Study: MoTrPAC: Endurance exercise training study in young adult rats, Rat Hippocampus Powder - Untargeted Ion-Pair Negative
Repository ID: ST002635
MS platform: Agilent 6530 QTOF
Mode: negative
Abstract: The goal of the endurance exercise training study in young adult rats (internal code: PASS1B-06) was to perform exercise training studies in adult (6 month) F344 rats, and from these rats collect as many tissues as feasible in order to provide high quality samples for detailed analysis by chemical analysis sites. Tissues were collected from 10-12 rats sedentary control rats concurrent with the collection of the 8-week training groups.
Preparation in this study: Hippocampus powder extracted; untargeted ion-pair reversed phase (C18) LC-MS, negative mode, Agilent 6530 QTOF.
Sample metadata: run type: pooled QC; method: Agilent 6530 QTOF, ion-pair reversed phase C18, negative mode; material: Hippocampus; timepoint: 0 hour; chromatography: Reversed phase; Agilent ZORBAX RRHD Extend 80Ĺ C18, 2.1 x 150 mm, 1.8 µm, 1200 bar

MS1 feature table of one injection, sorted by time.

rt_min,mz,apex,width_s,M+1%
7.88,423.967,1.6e3,6,-
7.88,1108.133,1.6e3,5,61
7.88,1113.040,1.5e3,6,-
7.88,1036.043,1.5e3,6,-
7.88,1116.008,1.4e3,7,59
7.88,504.985,1.2e3,5,-
7.88,907.093,1.1e3,6,-
7.88,482.998,1.1e3,14,-
7.88,768.975,1.0e3,6,-
7.88,528.022,9.6e2,7,-
7.88,569.011,9.4e2,5,-
7.89,1100.037,2.9e3,6,-
7.89,429.989,2.6e3,7,-
7.89,767.023,2.4e3,5,-
7.89,509.016,2.3e3,7,-
7.89,492.984,2.0e3,8,-
7.89,1037.047,2.0e3,6,53
7.89,1086.154,1.9e3,5,-
7.89,524.983,1.3e3,8,-
7.89,706.992,1.3e3,9,-
7.89,690.016,1.3e3,7,-
7.89,606.985,1.1e3,5,-
7.89,511.992,1.0e3,6,-
7.89,832.983,9.6e2,7,-
7.89,1049.015,9.1e2,9,-
7.91,983.994,2.7e3,9,28
7.91,61.989,2.7e3,11,-
7.91,762.119,2.7e3,5,53
7.91,776.002,1.0e3,8,-
7.94,1010.054,2.2e3,8,-
7.94,1032.037,2.0e3,6,-
7.94,1054.015,1.8e3,6,-
7.96,790.998,9.7e2,7,-
7.98,1056.041,3.7e3,5,53
7.98,422.924,3.1e3,5,-
7.98,1078.024,2.6e3,5,49
7.98,983.926,2.1e3,7,-
7.98,1087.020,1.9e3,5,-
7.98,1041.029,1.8e3,5,-
7.98,1094.029,1.2e3,11,-
7.99,717.019,4.3e3,5,32
7.99,446.996,3.9e3,5,-
7.99,1065.041,3.0e3,5,-
7.99,1071.050,2.6e3,5,-
7.99,1124.012,2.1e3,6,-
7.99,724.114,1.6e3,6,-
7.99,810.984,1.5e3,5,-
7.99,817.998,1.4e3,5,-
7.99,577.017,1.2e3,5,-
7.99,1069.061,9.4e2,4,-
8.01,1043.058,3.8e3,5,51
8.01,733.030,3.7e3,6,-
8.01,384.007,2.5e3,5,-
8.01,1082.060,2.4e3,4,48
8.01,921.045,1.9e3,6,-
8.01,1066.063,1.8e3,4,-
8.01,1114.027,1.3e3,7,-
8.01,1051.869,1.0e3,5,-
8.01,809.964,9.3e2,7,-
8.03,1096.566,9.4e2,8,-
8.04,847.988,1.1e3,6,-
8.09,769.074,3.8e3,4,-
8.09,826.052,2.1e3,5,-
8.09,384.034,2.1e3,4,-
8.09,1126.116,1.7e3,5,39
8.09,749.094,1.7e3,4,-
8.09,867.048,1.6e3,4,51
8.09,363.054,1.5e3,6,-
8.09,1196.082,1.2e3,6,-
8.09,791.054,1.1e3,4,-
8.11,1139.101,2.4e3,4,-
8.11,1154.114,1.5e3,5,-
8.11,911.027,1.4e3,6,-
8.11,917.047,1.3e3,10,47
8.11,1049.148,1.2e3,4,-
8.11,845.065,1.0e3,6,-
8.11,1002.024,9.1e2,7,-
8.13,218.049,1.2e3,9,-
8.13,532.006,1.2e3,6,-
8.13,870.011,1.0e3,6,-
8.14,581.108,1.4e3,6,-
8.16,507.974,9.4e2,11,-
8.16,303.027,8.8e2,8,-
8.23,576.186,1.0e3,7,-
8.26,984.994,9.5e2,14,40
8.26,505.002,8.8e2,15,-
8.28,249.008,1.3e3,4,-
8.29,296.082,1.3e3,5,-
8.31,134.048,2.0e3,6,-
8.31,356.104,1.2e3,6,-
8.31,958.324,1.0e3,10,33
8.31,587.004,9.8e2,17,-
8.38,463.010,1.0e3,20,-
8.39,130.945,2.4e3,9,-
8.39,263.023,1.2e3,6,-
8.41,658.261,1.1e3,8,-
8.43,61.989,3.8e3,14,-
8.44,1051.948,9.6e2,28,-
8.48,1100.119,4.2e3,4,48
8.48,461.997,1.7e3,14,-
8.48,835.058,1.7e3,7,-
8.48,1099.161,1.6e3,13,-
8.48,749.039,1.4e3,15,-
8.48,608.031,1.3e3,5,-
8.48,1035.147,1.2e3,12,-
8.48,688.081,1.1e3,6,-
8.49,1096.102,3.7e3,11,-
8.49,1081.639,2.9e3,4,-
8.49,896.616,2.2e3,10,-
8.49,63.294,2.2e3,8,-
8.49,886.127,2.1e3,4,-
8.49,889.133,2.1e3,10,-
8.49,432.037,1.7e3,15,-
8.49,63.616,1.7e3,8,-
8.49,63.535,1.7e3,9,-
8.49,1082.141,1.6e3,11,-
8.49,668.113,1.5e3,5,-
8.49,63.506,1.3e3,6,-
8.49,63.564,1.1e3,4,-
8.49,65.150,1.1e3,9,-
8.49,51.300,1.1e3,6,-
8.49,83.251,9.7e2,4,-
8.49,472.085,8.9e2,10,-
8.51,1070.151,3.6e3,11,46
8.51,61.062,3.3e3,7,-
8.51,666.102,2.9e3,11,-
8.51,80.565,2.7e3,6,-
8.51,61.697,2.4e3,8,-
8.51,1013.164,2.3e3,9,46
8.51,61.221,2.0e3,7,-
8.51,63.134,1.8e3,8,-
8.51,1063.668,1.7e3,10,-
8.51,809.059,1.2e3,10,-
8.51,62.974,1.2e3,7,-
8.51,125.515,1.2e3,6,-
8.51,53.003,1.1e3,10,-
8.51,60.274,9.2e2,6,-
8.53,59.880,3.4e3,7,-
8.53,60.011,3.2e3,6,-
8.53,59.802,3.1e3,7,-
8.53,60.117,3.0e3,7,-
8.53,60.037,2.9e3,6,-
8.53,319.038,2.9e3,10,-
8.53,59.909,2.9e3,6,-
8.53,59.854,2.4e3,5,-
8.53,60.063,2.2e3,6,-
8.53,80.507,2.0e3,6,-
8.53,79.386,2.0e3,5,-
8.53,124.246,1.9e3,6,-
8.53,61.538,1.9e3,6,-
8.53,89.837,1.8e3,7,-
8.53,78.960,1.8e3,9,-
8.53,79.209,1.8e3,5,-
8.53,102.236,1.7e3,6,-
8.53,89.650,1.6e3,8,-
8.53,79.151,1.6e3,6,-
8.53,100.875,1.6e3,4,-
8.53,60.825,1.5e3,6,-
8.53,518.060,1.5e3,7,-
8.53,1140.108,1.4e3,12,-
8.53,443.987,1.3e3,6,-
8.53,327.088,1.3e3,5,-
8.53,60.906,1.3e3,7,-
8.53,61.381,1.2e3,6,-
8.53,585.102,1.2e3,7,-
8.53,61.142,1.1e3,4,-
8.54,61.114,3.0e3,6,-
8.54,730.120,2.3e3,12,-
8.54,62.333,2.2e3,8,-
8.54,310.927,2.1e3,6,-
8.54,79.268,2.1e3,5,-
8.54,62.282,2.0e3,7,-
8.54,361.074,1.9e3,11,-
8.54,102.041,1.6e3,5,-
8.54,91.794,1.6e3,6,-
8.54,102.108,1.5e3,5,-
8.54,688.493,1.5e3,9,-
8.54,126.793,1.4e3,4,-
8.54,126.577,1.4e3,6,-
8.54,125.941,1.3e3,5,-
8.54,62.385,1.3e3,6,-
8.54,125.726,1.3e3,5,-
8.54,126.685,1.2e3,4,-
8.54,897.123,1.2e3,9,-
8.54,62.814,1.1e3,8,-
8.54,75.136,1.1e3,5,-
8.54,125.869,1.1e3,6,-
8.54,103.678,1.0e3,4,-
8.56,63.454,3.4e3,8,-
8.56,1059.158,3.2e3,8,75
8.56,504.045,3.0e3,14,-
8.56,793.046,2.3e3,12,-
8.56,61.856,2.3e3,7,-
8.56,62.175,2.2e3,6,-
8.56,61.776,2.1e3,9,-
8.56,885.624,2.1e3,10,-
8.56,738.086,2.1e3,14,-
8.56,63.375,1.9e3,4,-
8.56,81.811,1.6e3,7,-
8.56,61.908,1.5e3,5,-
8.56,64.583,1.4e3,8,-
8.56,905.127,1.4e3,9,-
8.56,590.090,1.3e3,11,-
8.56,81.572,1.2e3,6,-
8.56,93.863,1.1e3,8,-
8.56,127.647,1.1e3,7,-
8.56,74.276,1.0e3,5,-
8.56,81.752,1.0e3,4,-
8.56,84.147,9.8e2,6,-
8.56,82.766,9.7e2,5,-
8.56,82.826,9.5e2,7,-
8.56,66.868,9.3e2,9,-
8.58,444.029,4.3e3,14,26
8.58,1079.138,4.1e3,13,50
8.58,888.633,2.7e3,10,-
8.58,576.076,2.5e3,12,-
8.58,1097.103,2.4e3,6,80
8.58,1070.651,2.4e3,11,-
8.58,61.617,2.4e3,8,-
8.58,797.103,2.1e3,13,-
8.58,581.117,2.0e3,8,-
8.58,81.931,1.5e3,6,-
8.58,52.853,1.4e3,7,-
8.58,466.014,1.3e3,15,-
8.58,64.260,1.2e3,8,-
8.58,81.460,1.1e3,7,-
8.58,927.110,1.1e3,14,-
8.58,1076.178,1.0e3,11,-
8.58,63.347,1.0e3,7,-
8.58,54.576,1.0e3,4,-
8.58,66.702,9.8e2,5,-
8.58,907.613,8.9e2,7,-
8.59,1065.171,4.3e3,11,20
8.59,606.086,3.6e3,13,26
8.59,899.624,3.2e3,11,60
8.59,1084.646,2.9e3,4,-
8.59,731.076,2.4e3,8,-
8.59,1160.140,2.4e3,13,40
8.59,792.092,1.6e3,12,-
8.59,1162.084,1.3e3,7,-
8.59,942.114,1.2e3,13,-
8.59,580.046,1.1e3,12,-
8.59,66.539,9.0e2,6,-
8.61,450.041,3.9e3,16,20
8.61,813.073,3.8e3,15,38
8.61,794.059,2.6e3,13,50
8.61,710.124,1.9e3,5,-
8.61,627.114,1.8e3,6,-
8.61,1118.084,1.5e3,7,62
8.61,884.285,1.4e3,12,-
8.63,915.110,4.0e3,6,39
8.63,532.043,3.9e3,9,-
8.63,429.062,3.3e3,13,-
8.63,513.036,3.3e3,10,-
8.63,1182.122,2.3e3,8,52
8.63,368.038,2.3e3,14,-
8.63,1106.129,2.2e3,8,63
8.63,1163.105,2.1e3,8,51
8.63,819.086,2.1e3,10,-
8.63,816.046,1.9e3,10,42
8.63,822.060,1.6e3,13,-
8.63,586.051,1.5e3,8,-
8.63,815.026,1.5e3,7,-
8.63,453.016,1.4e3,7,-
8.63,608.029,1.4e3,12,-
8.63,507.020,1.2e3,14,-
8.63,879.037,1.1e3,10,-
8.63,1191.104,1.0e3,8,-
8.63,1122.095,9.8e2,14,-
8.63,690.034,9.3e2,10,-
8.64,526.027,2.9e3,16,-
8.64,568.046,2.6e3,6,-
8.64,937.093,2.4e3,5,33
8.64,1011.310,1.8e3,12,57
8.64,1185.094,1.7e3,9,59
8.64,614.048,1.5e3,11,-
8.64,529.001,1.2e3,9,-
8.64,617.022,1.1e3,7,-
8.64,920.035,1.1e3,6,-
8.66,653.024,1.4e3,5,-
8.66,560.081,1.2e3,4,-
8.66,1022.071,1.0e3,5,-
8.66,1061.514,8.8e2,6,-
8.68,885.057,3.2e3,8,-
8.68,516.011,2.5e3,10,-
8.68,535.019,2.3e3,12,-
8.68,970.031,1.3e3,9,41
8.69,59.015,1.3e3,21,-
8.71,130.944,1.5e3,10,-
8.71,685.966,9.4e2,11,-
8.73,731.092,1.1e3,11,-
8.74,816.057,1.1e3,8,-
8.76,61.989,3.6e3,22,-
8.83,390.133,1.5e3,8,-
8.83,737.197,1.5e3,7,-
8.83,463.011,1.1e3,17,-
8.83,600.987,9.0e2,20,-
8.83,587.001,9.0e2,13,-
8.84,759.181,1.1e3,5,-
8.91,580.138,9.4e2,9,-
8.94,602.091,1.9e3,8,38
8.94,632.101,1.8e3,4,-
8.94,444.145,1.4e3,6,-
8.94,675.109,9.3e2,6,-
8.96,619.154,2.0e3,5,-
8.98,1002.171,3.6e3,4,-
8.98,844.359,2.6e3,10,39
8.98,506.156,1.0e3,5,-
8.98,582.191,9.9e2,3,-
8.98,871.173,9.6e2,9,-
8.99,1091.254,1.3e3,9,-
8.99,731.103,1.2e3,5,-
8.99,713.073,1.2e3,12,-
8.99,569.178,9.6e2,9,-
8.99,802.312,9.1e2,12,-
8.99,975.209,8.9e2,12,-
9.01,306.077,2.8e3,9,-
9.01,928.211,1.1e3,11,-
9.01,994.182,1.1e3,12,-
9.01,556.146,1.0e3,6,-
9.03,917.223,1.6e3,7,-
9.03,63.161,1.2e3,6,-
9.03,482.103,9.7e2,11,-
9.04,667.065,2.4e3,10,-
9.04,607.098,1.2e3,8,-
9.06,261.074,2.0e3,8,-
9.06,1090.751,1.2e3,10,109
9.08,712.073,2.1e3,12,-
9.08,275.090,2.0e3,6,-
9.08,917.725,1.4e3,6,-
9.08,928.714,1.3e3,8,118
9.08,669.062,1.3e3,10,-
9.09,661.130,1.4e3,11,-
9.09,1007.244,1.3e3,8,-
9.09,668.069,9.4e2,9,-
9.11,980.187,3.2e3,11,-
9.11,1166.276,1.7e3,6,71
9.11,247.058,1.5e3,8,-
9.11,636.128,1.4e3,9,52
9.11,303.121,1.1e3,5,-
9.11,1002.167,9.9e2,7,-
9.11,739.022,9.1e2,10,-
9.13,795.178,1.2e3,6,-
9.13,498.106,1.2e3,7,50
9.13,881.193,1.2e3,7,50
9.13,903.174,1.1e3,5,-
9.13,651.093,1.1e3,6,-
9.13,895.204,9.4e2,8,-
9.13,957.971,9.2e2,32,-
9.14,950.212,1.5e3,7,55
9.14,948.196,1.4e3,7,-
9.14,974.204,1.4e3,15,-
9.14,677.092,1.1e3,6,-
9.14,573.116,1.1e3,11,-
9.14,671.075,1.0e3,6,-
9.14,206.032,9.3e2,4,-
9.16,740.088,1.4e3,6,-
9.16,497.103,1.3e3,8,-
9.18,743.186,3.7e3,8,41
9.18,1038.022,3.7e3,7,34
9.18,397.037,1.6e3,5,-
9.18,1148.223,1.5e3,8,55
9.18,1170.212,1.4e3,7,-
9.18,966.220,1.4e3,6,-
9.18,739.202,1.1e3,8,-
9.19,320.063,3.3e3,8,-
9.19,117.020,2.8e3,9,-
9.19,279.010,1.2e3,5,-
9.19,860.126,1.1e3,8,-
9.19,564.064,1.0e3,8,-
9.23,1077.179,2.8e3,7,58
9.23,210.029,1.1e3,5,-
9.23,747.104,9.8e2,5,-
9.23,306.049,9.6e2,6,-
9.24,865.119,2.9e3,5,-
9.24,866.142,2.8e3,9,40
9.24,654.082,2.8e3,5,-
9.24,843.136,2.6e3,5,-
9.24,421.064,2.6e3,5,-
9.24,768.128,2.1e3,7,61
9.24,887.099,2.0e3,4,-
9.24,1099.159,1.7e3,6,30
9.24,718.147,1.6e3,5,55
9.24,557.094,1.6e3,6,56
9.24,676.064,1.6e3,5,-
9.24,769.086,1.6e3,5,-
9.24,1076.153,1.5e3,4,-
9.24,443.046,1.4e3,4,-
9.24,888.123,1.3e3,8,-
9.24,264.072,1.3e3,6,-
9.24,1098.134,1.0e3,7,-
9.24,78.959,9.0e2,8,-
9.24,1001.146,8.9e2,5,-
9.24,629.134,8.9e2,6,-
9.26,236.024,3.4e3,5,-
9.26,1079.177,3.3e3,5,34
9.26,889.145,1.1e3,11,-
9.26,790.107,1.0e3,5,-
9.28,322.045,2.4e3,5,-
9.28,61.990,2.0e3,6,-
